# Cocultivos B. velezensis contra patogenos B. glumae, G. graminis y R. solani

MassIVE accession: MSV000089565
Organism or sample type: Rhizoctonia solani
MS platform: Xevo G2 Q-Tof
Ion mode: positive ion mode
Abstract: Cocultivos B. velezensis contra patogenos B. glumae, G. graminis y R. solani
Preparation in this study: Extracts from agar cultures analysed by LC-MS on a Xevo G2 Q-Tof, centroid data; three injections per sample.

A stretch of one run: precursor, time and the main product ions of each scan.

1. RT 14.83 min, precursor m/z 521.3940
other peaks, ≤ 15 %: 208.082, 521.387, 356.294, 377.268, 85.106, 270.232
main peaks, > 15 %: 127.119, 355.294, 81.074, 109.103, 95.090, 327.262, 128.119, 155.148

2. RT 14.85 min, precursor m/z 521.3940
other peaks, ≤ 15 %: 356.298, 503.271, 211.007, 270.247, 267.021
main peaks, > 15 %: 127.116, 327.263, 155.148, 355.289, 109.106, 95.089, 128.119, 81.075, 174.127

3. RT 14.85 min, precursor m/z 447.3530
other peaks, ≤ 15 %: 73.046, 408.762, 406.118, 281.059, 330.230, 370.034, 211.021, 283.060, 234.186, 116.061, 149.024
main peaks, > 15 %: 447.354, 147.068, 207.035

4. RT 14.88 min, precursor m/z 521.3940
main peaks, > 15 %: 327.255, 266.035, 281.138, 321.146, 79.060, 382.255, 127.116, 81.076, 355.300, 109.104, 356.299, 343.030, 155.145, 266.180

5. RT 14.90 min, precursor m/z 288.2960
other peaks, ≤ 15 %: 70.072, 107.095, 70.063, 248.986, 232.093, 222.944, 137.085, 270.302, 85.108, 270.289, 108.070
main peaks, > 15 %: 88.081, 106.090, 288.293

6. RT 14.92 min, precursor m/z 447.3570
other peaks, ≤ 15 %: 211.007, 386.296, 149.051, 171.110
main peaks, > 15 %: 447.354, 147.072, 360.336, 150.044, 93.071, 327.005, 325.996, 321.207, 326.036, 326.760

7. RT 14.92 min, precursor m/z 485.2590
other peaks, ≤ 15 %: 321.173, 200.067, 485.261, 188.052, 199.056, 322.173, 448.370, 326.187, 132.994
main peaks, > 15 %: 447.353, 323.186, 325.185, 186.052, 324.192

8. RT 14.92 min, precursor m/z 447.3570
other peaks, ≤ 15 %: 73.053, 419.075, 105.076, 148.067, 207.039, 95.086, 91.059, 310.309, 321.206, 147.079, 214.159
main peaks, > 15 %: 447.359, 268.008, 266.013

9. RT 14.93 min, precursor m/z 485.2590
other peaks, ≤ 15 %: 188.049, 324.189, 200.068, 321.168, 130.994, 199.062, 485.256, 202.065, 187.056, 326.192
main peaks, > 15 %: 323.185, 447.353, 325.185, 186.052

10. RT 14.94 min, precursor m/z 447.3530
other peaks, ≤ 15 %: 195.065, 353.237, 325.987, 187.138, 257.147, 91.052, 149.061, 198.217, 207.036, 324.995
main peaks, > 15 %: 447.355, 321.210, 147.074, 209.042

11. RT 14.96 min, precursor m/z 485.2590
other peaks, ≤ 15 %: 200.068, 188.052, 326.193, 485.255, 321.168, 130.996, 202.064, 132.006, 201.070
main peaks, > 15 %: 323.187, 447.354, 186.053, 325.188, 324.189

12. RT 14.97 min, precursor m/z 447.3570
other peaks, ≤ 15 %: 420.265, 149.054, 147.086, 208.044, 348.142, 74.049, 326.998
main peaks, > 15 %: 447.358, 73.049, 207.039, 223.058, 210.970, 282.061, 321.220

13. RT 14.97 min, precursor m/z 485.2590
other peaks, ≤ 15 %: 324.190, 188.050, 321.171, 485.264, 321.206, 199.065, 130.998, 326.185, 132.009, 187.050
main peaks, > 15 %: 447.356, 323.186, 325.185, 186.052

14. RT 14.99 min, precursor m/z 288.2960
other peaks, ≤ 15 %: 270.290, 95.086, 178.966, 232.278, 89.084, 83.072, 71.090, 99.951, 124.085, 228.096, 110.085
main peaks, > 15 %: 88.079, 106.089, 70.069

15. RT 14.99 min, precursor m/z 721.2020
other peaks, ≤ 15 %: 547.270, 604.429, 299.052
main peaks, > 15 %: 721.199

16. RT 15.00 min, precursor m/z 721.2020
other peaks, ≤ 15 %: 95.085, 464.319, 695.110, 186.093, 174.134, 647.210
main peaks, > 15 %: 721.200

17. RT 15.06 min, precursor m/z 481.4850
other peaks, ≤ 15 %: 241.242, 243.257, 212.243, 252.237
main peaks, > 15 %: 240.238, 88.080, 242.253

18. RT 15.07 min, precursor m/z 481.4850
other peaks, ≤ 15 %: 241.243, 243.258, 252.239
main peaks, > 15 %: 240.239, 242.254, 88.079

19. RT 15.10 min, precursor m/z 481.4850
other peaks, ≤ 15 %: 241.243, 243.257
main peaks, > 15 %: 240.239, 242.253, 88.079

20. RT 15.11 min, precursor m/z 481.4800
other peaks, ≤ 15 %: 241.243, 243.258
main peaks, > 15 %: 240.239, 242.254, 88.079

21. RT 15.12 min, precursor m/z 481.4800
other peaks, ≤ 15 %: 241.240, 252.240
main peaks, > 15 %: 240.239, 242.255, 88.079

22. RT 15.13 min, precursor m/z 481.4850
other peaks, ≤ 15 %: 243.262, 252.239
main peaks, > 15 %: 240.239, 242.254, 88.079, 241.242

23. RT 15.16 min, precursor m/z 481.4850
other peaks, ≤ 15 %: 241.242, 243.260, 72.048, 224.240
main peaks, > 15 %: 240.238, 88.079, 242.253

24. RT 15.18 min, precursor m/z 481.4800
other peaks, ≤ 15 %: 241.240, 212.242, 243.257
main peaks, > 15 %: 240.238, 88.080, 242.254

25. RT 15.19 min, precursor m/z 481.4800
other peaks, ≤ 15 %: 241.242, 243.256, 252.237, 212.240
main peaks, > 15 %: 240.238, 88.079, 242.255

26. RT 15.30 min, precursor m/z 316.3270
other peaks, ≤ 15 %: 298.325, 248.145, 83.088, 168.095, 104.072, 129.076, 257.156, 260.112, 79.054, 95.042
main peaks, > 15 %: 88.079, 106.090, 316.329, 70.068

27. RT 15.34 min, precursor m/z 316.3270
other peaks, ≤ 15 %: 298.332, 306.949, 102.095, 289.293, 71.070, 248.148, 213.116, 211.002, 152.073, 263.170
main peaks, > 15 %: 88.078, 106.091, 70.067, 298.306

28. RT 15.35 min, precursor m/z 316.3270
other peaks, ≤ 15 %: 200.068, 85.106, 251.043, 193.097, 280.308, 68.055, 129.070, 144.083
main peaks, > 15 %: 88.079, 106.092, 316.328, 70.069, 298.318, 102.096

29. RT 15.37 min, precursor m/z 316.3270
other peaks, ≤ 15 %: 298.318, 102.096, 150.021, 85.105, 124.969, 175.150, 103.105, 300.695, 276.025, 183.112
main peaks, > 15 %: 106.089, 88.081, 316.328, 70.067

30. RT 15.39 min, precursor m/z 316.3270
other peaks, ≤ 15 %: 107.095, 89.082, 261.119, 234.141
main peaks, > 15 %: 88.078, 106.091, 316.327, 70.069, 71.090, 107.074, 234.085, 100.078, 286.166, 298.323

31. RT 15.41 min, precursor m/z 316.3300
other peaks, ≤ 15 %: 233.096, 85.110, 71.074, 102.096, 266.114, 118.068, 214.122
main peaks, > 15 %: 88.079, 106.089, 316.328, 70.070, 298.320, 261.121, 107.094

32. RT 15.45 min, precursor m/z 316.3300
other peaks, ≤ 15 %: 134.062, 70.068, 91.054, 119.063, 146.944, 150.042, 85.103, 72.084, 89.081, 108.098
main peaks, > 15 %: 106.089, 88.079, 316.333, 298.311

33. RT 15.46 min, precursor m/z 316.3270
other peaks, ≤ 15 %: 89.083, 95.088, 213.119, 148.069, 219.089, 258.825, 274.147, 262.114, 90.024, 215.097, 91.056
main peaks, > 15 %: 106.088, 88.080, 70.068

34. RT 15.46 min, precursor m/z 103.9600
other peaks, ≤ 15 %: 67.063, 78.034, 77.043
main peaks, > 15 %: 92.053, 93.057, 65.042, 80.047, 79.059

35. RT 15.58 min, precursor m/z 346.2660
other peaks, ≤ 15 %: 150.039, 109.014, 163.047, 148.026, 176.058, 117.061, 210.014, 164.038, 136.024, 339.749, 268.072
main peaks, > 15 %: 346.264, 149.034, 162.042

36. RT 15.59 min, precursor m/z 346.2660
other peaks, ≤ 15 %: 150.040, 109.016, 136.025, 163.047, 148.027, 117.061, 178.078, 211.011, 176.059, 151.033, 204.089
main peaks, > 15 %: 346.265, 149.034, 162.042

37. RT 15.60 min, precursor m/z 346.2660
other peaks, ≤ 15 %: 150.040, 109.015, 163.047, 148.025, 136.026, 151.027, 176.057, 168.988, 211.010, 117.060, 260.150
main peaks, > 15 %: 346.264, 149.035, 162.043

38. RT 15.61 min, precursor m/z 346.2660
other peaks, ≤ 15 %: 150.041, 109.013, 163.047, 148.024, 151.033, 136.027, 268.070, 176.058, 164.039, 130.110, 218.102
main peaks, > 15 %: 346.263, 149.033, 162.041

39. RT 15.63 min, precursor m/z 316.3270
other peaks, ≤ 15 %: 272.299, 298.320, 316.324, 102.097, 85.106, 108.093, 86.109, 277.298, 226.167, 254.274, 119.051
main peaks, > 15 %: 88.079, 106.090, 70.069

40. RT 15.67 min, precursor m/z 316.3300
other peaks, ≤ 15 %: 102.092, 107.984, 237.115, 141.079, 256.160, 303.113, 115.963
main peaks, > 15 %: 88.078, 316.325, 106.089, 70.068, 298.327, 91.058, 299.335

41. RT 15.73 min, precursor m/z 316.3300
other peaks, ≤ 15 %: 273.137, 86.064, 298.313, 71.080, 124.968, 67.058, 301.200, 89.080, 108.098, 105.076
main peaks, > 15 %: 88.079, 316.331, 106.089, 70.068

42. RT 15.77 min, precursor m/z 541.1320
other peaks, ≤ 15 %: 541.203
main peaks, > 15 %: 541.132

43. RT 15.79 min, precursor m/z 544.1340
main peaks, > 15 %: 543.131, 544.130

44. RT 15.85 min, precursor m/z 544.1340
other peaks, ≤ 15 %: 544.376
main peaks, > 15 %: 543.131, 544.131

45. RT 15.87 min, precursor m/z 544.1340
other peaks, ≤ 15 %: 288.096
main peaks, > 15 %: 544.132

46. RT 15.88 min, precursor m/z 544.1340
main peaks, > 15 %: 543.131, 544.132

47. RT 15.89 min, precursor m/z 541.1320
other peaks, ≤ 15 %: 541.194
main peaks, > 15 %: 541.129

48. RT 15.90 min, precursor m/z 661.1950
other peaks, ≤ 15 %: 239.087, 438.096, 495.281, 519.917, 440.069, 107.080, 284.060, 281.145, 493.790, 470.438, 493.966, 158.105, 237.091
main peaks, > 15 %: 661.194

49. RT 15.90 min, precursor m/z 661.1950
other peaks, ≤ 15 %: 239.081, 237.084, 630.482, 242.196, 174.138, 646.536, 473.309, 207.040, 401.126, 353.139, 322.183, 511.372, 613.482
main peaks, > 15 %: 661.195

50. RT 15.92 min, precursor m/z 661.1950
other peaks, ≤ 15 %: 174.132, 495.267, 189.952, 238.080, 495.295, 543.388, 240.085, 303.194, 544.388, 226.160, 229.138, 512.334, 171.112
main peaks, > 15 %: 661.195

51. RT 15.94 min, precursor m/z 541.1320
main peaks, > 15 %: 541.130

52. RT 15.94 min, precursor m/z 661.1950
other peaks, ≤ 15 %: 323.180, 116.056, 321.235, 123.124, 174.126, 495.280, 193.163, 325.156, 366.371, 642.474, 439.215, 519.421, 539.482
main peaks, > 15 %: 661.194

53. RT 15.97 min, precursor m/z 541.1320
other peaks, ≤ 15 %: 428.260, 270.283, 537.877, 250.086, 361.335
main peaks, > 15 %: 541.131

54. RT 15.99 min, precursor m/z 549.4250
other peaks, ≤ 15 %: 109.105, 422.859, 96.094, 489.335, 137.140
main peaks, > 15 %: 355.293, 155.149, 95.090, 81.074, 127.116, 105.063, 355.273, 71.086, 298.352

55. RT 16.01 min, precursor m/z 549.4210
other peaks, ≤ 15 %: 85.106, 356.284, 137.133, 68.063, 71.090, 109.104, 378.285
main peaks, > 15 %: 155.147, 355.290, 127.116, 95.088, 81.071, 383.330, 298.357

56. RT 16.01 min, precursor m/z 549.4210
other peaks, ≤ 15 %: 83.085, 109.104, 79.057
main peaks, > 15 %: 355.290, 95.089, 127.118, 155.148, 298.351, 383.324, 81.072, 377.271, 85.106, 71.087, 384.334

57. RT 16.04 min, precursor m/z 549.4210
other peaks, ≤ 15 %: 384.328, 137.138, 128.126, 128.168, 71.087
main peaks, > 15 %: 155.149, 95.089, 355.292, 127.116, 85.104, 383.322, 298.359, 458.247, 81.074

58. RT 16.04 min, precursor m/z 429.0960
other peaks, ≤ 15 %: 109.105, 95.091, 211.768, 191.005, 326.996, 119.100, 150.054, 91.060
main peaks, > 15 %: 147.072, 324.997, 149.051, 73.049, 341.025, 207.040

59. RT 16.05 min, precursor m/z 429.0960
other peaks, ≤ 15 %: 325.998, 326.994, 148.067, 149.070, 207.041, 387.352, 105.073, 225.049
main peaks, > 15 %: 147.069, 73.050, 149.049, 324.990, 342.027, 341.028

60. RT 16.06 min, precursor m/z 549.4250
other peaks, ≤ 15 %: 378.289, 384.332
main peaks, > 15 %: 95.088, 355.288, 155.147, 127.114, 377.273, 298.359, 383.323, 356.296, 71.089, 81.072, 85.105, 278.244

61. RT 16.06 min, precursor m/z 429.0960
other peaks, ≤ 15 %: 325.994, 143.970, 301.064, 326.995, 150.048, 324.979
main peaks, > 15 %: 147.070, 149.050, 73.049, 324.995, 150.069, 341.029, 148.060, 191.007

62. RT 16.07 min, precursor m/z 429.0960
other peaks, ≤ 15 %: 95.085, 311.301, 327.005, 342.016, 131.041, 151.046, 128.116
main peaks, > 15 %: 147.069, 73.050, 149.051, 148.072, 324.994, 341.028, 325.995

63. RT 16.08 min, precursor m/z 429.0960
other peaks, ≤ 15 %: 342.035, 326.008, 343.024, 148.072, 207.084, 150.057, 325.983, 133.105
main peaks, > 15 %: 73.051, 147.070, 149.049, 324.996, 207.038, 341.025

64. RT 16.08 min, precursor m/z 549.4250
main peaks, > 15 %: 355.297, 298.350, 549.426, 95.091, 533.372, 81.077, 127.115, 85.105, 109.107, 209.033, 155.138, 356.288, 149.039, 516.335

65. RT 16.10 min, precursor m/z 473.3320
other peaks, ≤ 15 %: 134.001, 201.066, 199.059, 267.123, 130.995, 269.123, 150.014, 132.998, 335.188, 268.131
main peaks, > 15 %: 200.067, 473.331, 202.066, 132.003

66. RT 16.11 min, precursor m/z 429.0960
other peaks, ≤ 15 %: 326.009, 325.989, 150.053, 149.054, 209.032, 74.051, 95.087, 149.044
main peaks, > 15 %: 147.071, 324.995, 73.051, 207.041, 148.071, 342.027

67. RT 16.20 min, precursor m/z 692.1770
other peaks, ≤ 15 %: 690.166
main peaks, > 15 %: 692.171

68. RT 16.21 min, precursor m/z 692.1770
other peaks, ≤ 15 %: 692.295
main peaks, > 15 %: 691.171, 692.172

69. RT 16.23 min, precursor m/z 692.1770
other peaks, ≤ 15 %: 634.351, 108.085, 653.323, 634.324, 650.368, 387.253, 634.309
main peaks, > 15 %: 692.171

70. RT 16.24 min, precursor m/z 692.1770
other peaks, ≤ 15 %: 634.336, 650.376, 651.378, 635.351, 690.142, 73.049, 636.359, 619.329, 664.532, 435.278
main peaks, > 15 %: 692.171

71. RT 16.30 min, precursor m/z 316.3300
other peaks, ≤ 15 %: 85.105, 298.318, 89.085, 212.115, 71.073, 91.054, 87.049, 241.084, 279.104, 164.907
main peaks, > 15 %: 88.079, 106.092, 70.068, 316.329

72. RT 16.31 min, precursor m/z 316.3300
other peaks, ≤ 15 %: 272.300, 143.071, 102.094, 86.065, 124.972, 256.261, 173.137, 237.127, 55.061
main peaks, > 15 %: 88.079, 106.089, 316.328, 70.068, 298.319

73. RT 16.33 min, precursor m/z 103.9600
other peaks, ≤ 15 %: 93.052, 62.934, 65.028
main peaks, > 15 %: 65.043, 92.052, 93.063, 78.038, 77.042, 79.060

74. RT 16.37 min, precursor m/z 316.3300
other peaks, ≤ 15 %: 246.110, 70.077, 107.093, 89.090, 132.107, 195.014, 165.168
main peaks, > 15 %: 88.078, 106.089, 316.333, 70.067, 298.317, 85.105, 71.090

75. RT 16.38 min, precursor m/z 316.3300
other peaks, ≤ 15 %: 71.089, 238.127, 298.332, 89.081, 118.074, 162.906, 226.235, 175.063
main peaks, > 15 %: 88.080, 106.092, 316.330, 70.069, 298.317, 102.096

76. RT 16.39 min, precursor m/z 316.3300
other peaks, ≤ 15 %: 71.072, 107.093, 89.085, 298.311, 255.284, 298.326, 102.088, 217.189, 118.915, 135.108
main peaks, > 15 %: 88.079, 316.329, 106.090, 70.069

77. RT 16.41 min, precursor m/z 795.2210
other peaks, ≤ 15 %: 736.536, 675.500, 200.064, 676.509, 677.510, 124.088, 268.126, 638.558, 335.179, 198.055, 150.134
main peaks, > 15 %: 795.219, 735.527, 737.526

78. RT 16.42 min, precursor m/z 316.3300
other peaks, ≤ 15 %: 71.089, 102.094, 163.907, 279.115, 210.232, 89.083, 242.115, 227.102, 213.118
main peaks, > 15 %: 88.079, 106.090, 316.329, 298.316, 70.070

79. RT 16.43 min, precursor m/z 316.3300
other peaks, ≤ 15 %: 102.093, 89.084, 212.112, 297.294, 70.061, 124.076, 299.326, 71.090, 131.085
main peaks, > 15 %: 106.091, 88.079, 316.331, 70.067, 298.316

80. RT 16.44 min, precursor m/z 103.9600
other peaks, ≤ 15 %: 89.050
main peaks, > 15 %: 92.054, 78.039, 93.058

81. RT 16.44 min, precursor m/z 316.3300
other peaks, ≤ 15 %: 102.091, 89.081, 87.045, 298.308, 179.161, 93.076, 131.084, 71.088, 156.086, 275.059
main peaks, > 15 %: 88.080, 316.329, 106.090, 70.070

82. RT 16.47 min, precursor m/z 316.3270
other peaks, ≤ 15 %: 298.318, 213.116, 89.085, 212.115, 85.101, 254.293, 183.085, 298.339
main peaks, > 15 %: 316.330, 88.080, 106.090, 70.068, 102.097, 299.322

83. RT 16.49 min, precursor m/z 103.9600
other peaks, ≤ 15 %: 90.047, 89.039, 79.057, 93.069
main peaks, > 15 %: 92.053, 65.041, 77.045, 93.059

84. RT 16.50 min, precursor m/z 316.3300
other peaks, ≤ 15 %: 213.115, 89.081, 273.191, 71.093, 299.323, 85.103, 94.072, 118.915
main peaks, > 15 %: 88.080, 106.090, 316.331, 70.069, 298.318, 102.098

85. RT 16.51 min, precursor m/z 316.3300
other peaks, ≤ 15 %: 298.325, 71.088, 236.105, 212.108, 299.322, 91.058, 107.094, 118.064
main peaks, > 15 %: 88.079, 316.327, 106.089, 70.069, 102.093, 85.105

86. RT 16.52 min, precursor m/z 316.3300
other peaks, ≤ 15 %: 102.093, 71.089, 85.106, 277.131, 213.120, 237.111, 272.300, 130.902, 237.881
main peaks, > 15 %: 316.330, 88.080, 106.090, 298.318, 70.069

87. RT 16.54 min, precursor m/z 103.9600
other peaks, ≤ 15 %: 67.060, 90.963, 79.056, 80.053, 77.043
main peaks, > 15 %: 92.054, 93.061, 65.043

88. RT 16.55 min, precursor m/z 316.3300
other peaks, ≤ 15 %: 89.084, 129.047, 300.316, 211.101, 255.293, 129.073, 299.307, 71.071
main peaks, > 15 %: 88.079, 316.334, 106.090, 298.319, 70.070, 102.095

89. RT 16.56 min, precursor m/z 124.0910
other peaks, ≤ 15 %: 83.064, 80.056
main peaks, > 15 %: 124.089, 107.064

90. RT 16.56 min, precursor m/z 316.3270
other peaks, ≤ 15 %: 71.088, 102.095, 107.096, 136.903, 213.119, 85.102, 84.967, 71.069
main peaks, > 15 %: 316.329, 88.080, 106.090, 70.068, 298.318, 254.287

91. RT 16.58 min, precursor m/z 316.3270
other peaks, ≤ 15 %: 298.313, 299.315, 71.089, 254.288, 272.309, 298.328, 105.072, 212.105, 107.067, 254.961
main peaks, > 15 %: 316.330, 88.079, 106.091, 70.069
